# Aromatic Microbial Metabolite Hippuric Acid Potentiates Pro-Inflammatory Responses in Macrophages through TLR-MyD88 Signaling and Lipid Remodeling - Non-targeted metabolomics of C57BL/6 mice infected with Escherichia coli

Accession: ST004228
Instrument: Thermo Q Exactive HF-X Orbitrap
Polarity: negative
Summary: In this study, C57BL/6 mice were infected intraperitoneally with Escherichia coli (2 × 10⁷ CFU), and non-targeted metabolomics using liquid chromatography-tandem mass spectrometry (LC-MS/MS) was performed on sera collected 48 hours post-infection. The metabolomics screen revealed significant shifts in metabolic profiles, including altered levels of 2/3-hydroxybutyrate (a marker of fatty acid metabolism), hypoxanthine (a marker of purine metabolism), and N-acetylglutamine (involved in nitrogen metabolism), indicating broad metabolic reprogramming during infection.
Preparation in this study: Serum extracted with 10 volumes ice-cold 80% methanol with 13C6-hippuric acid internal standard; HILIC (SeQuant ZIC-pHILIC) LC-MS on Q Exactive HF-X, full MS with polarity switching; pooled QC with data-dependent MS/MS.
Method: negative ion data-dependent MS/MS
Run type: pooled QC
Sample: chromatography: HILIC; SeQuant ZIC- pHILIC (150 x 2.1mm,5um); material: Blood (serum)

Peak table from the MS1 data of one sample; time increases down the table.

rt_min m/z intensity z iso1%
12.16 94.9902 1.1e6 - -
12.16 196.9387 1.0e6 - -
12.16 550.8314 4.6e5 - -
12.16 76.9701 3.7e5 - -
12.18 191.0199 2.9e6 - -
12.18 115.0764 1.0e6 - -
12.21 86.9747 3.6e6 - -
12.21 143.1077 1.4e6 - -
12.25 76.9701 3.3e5 - -
12.27 93.0346 3.1e6 - -
12.27 143.1078 1.3e6 - -
12.28 96.9697 1.7e6 - -
12.28 121.0295 1.1e6 - -
12.28 117.9287 9.1e5 - -
12.30 89.0244 9.1e5 - -
12.33 78.9591 2.0e6 - -
12.33 143.1077 1.3e6 - -
12.33 101.0608 1.1e6 - -
12.33 94.9904 9.2e5 - -
12.34 91.0221 1.7e6 - -
12.34 105.9894 1.3e6 - -
12.34 166.0543 8.5e5 - -
12.36 94.9903 9.4e5 - -
12.37 117.9287 8.8e5 - -
12.37 89.0244 8.4e5 - -
12.39 214.9368 1.7e6 - -
12.39 327.8398 3.5e5 2 21
12.40 84.0091 4.7e6 - -
12.40 93.0346 3.0e6 - -
12.40 138.0197 2.5e6 - -
12.42 191.0198 2.3e6 - -
12.46 174.9526 6.9e5 - -
12.46 76.9700 3.3e5 - -
12.49 87.0451 6.9e5 - -
12.51 191.0198 2.2e6 - -
12.51 105.9894 1.1e6 - -
12.51 117.9286 8.8e5 - -
12.54 138.0196 2.4e6 - -
12.54 157.1233 1.2e6 - -
12.54 121.0294 1.1e6 - -
12.55 219.1755 2.6e6 - -
12.57 101.0608 1.0e6 - -
12.57 89.0244 8.6e5 - -
12.57 94.9903 8.5e5 - -
12.61 117.9286 9.5e5 1 9
12.63 392.8773 8.4e5 1 5
12.65 94.9806 6.0e6 - -
12.67 78.9591 1.7e6 - -
12.67 76.9700 3.6e5 - -
12.71 89.0244 8.7e5 - -
12.73 78.9590 1.6e6 - -
12.73 96.9697 1.5e6 - -
12.74 93.0346 3.0e6 - -
12.74 86.9747 2.8e6 - -
12.74 143.1077 1.5e6 - -
12.74 196.9387 1.1e6 - -
12.76 84.0091 4.5e6 1 4
12.76 101.0607 9.7e5 - -
12.80 94.9806 5.7e6 - -
12.82 91.0221 1.7e6 - -
12.82 214.9368 1.5e6 - -
12.82 96.9697 1.4e6 - -
12.83 94.9806 6.0e6 - -
12.83 89.0244 8.2e5 - -
12.85 84.0091 4.6e6 - -
12.85 86.9747 2.7e6 1 3
12.86 117.9286 1.0e6 - -
12.86 94.9902 8.4e5 - -
12.88 219.1755 2.6e6 - -
12.88 138.0196 2.5e6 - -
12.88 112.9372 6.5e5 - -
12.88 75.0087 4.3e5 - -
12.91 78.9591 1.6e6 - -
12.92 115.0764 1.0e6 - -
12.95 112.9372 2.0e6 - -
12.95 96.9697 1.4e6 - -
12.95 143.1077 1.4e6 - -
12.95 157.1233 1.2e6 - -
12.95 121.0294 1.1e6 - -
12.95 87.0451 7.1e5 - -
12.97 105.9894 8.8e5 - -
12.98 117.9286 9.4e5 - -
12.98 89.0244 8.0e5 - -
13.00 94.9903 7.4e5 - -
13.03 96.9697 1.4e6 - -
13.03 174.9527 5.9e5 - -
13.04 154.0622 3.2e5 - -
13.06 174.9611 6.0e5 - -
13.07 214.9368 1.6e6 - -
13.07 191.0198 1.5e6 - -
13.10 121.0294 1.1e6 - -
13.11 105.9894 9.0e5 - -
13.14 94.9807 6.0e6 - -
13.14 93.0346 3.1e6 - -
13.14 78.9591 1.5e6 - -
13.14 143.1077 1.5e6 - -
13.14 114.9340 3.8e5 - -
13.16 138.0196 2.4e6 - -
13.16 214.9368 1.6e6 - -
13.16 96.9697 1.4e6 - -
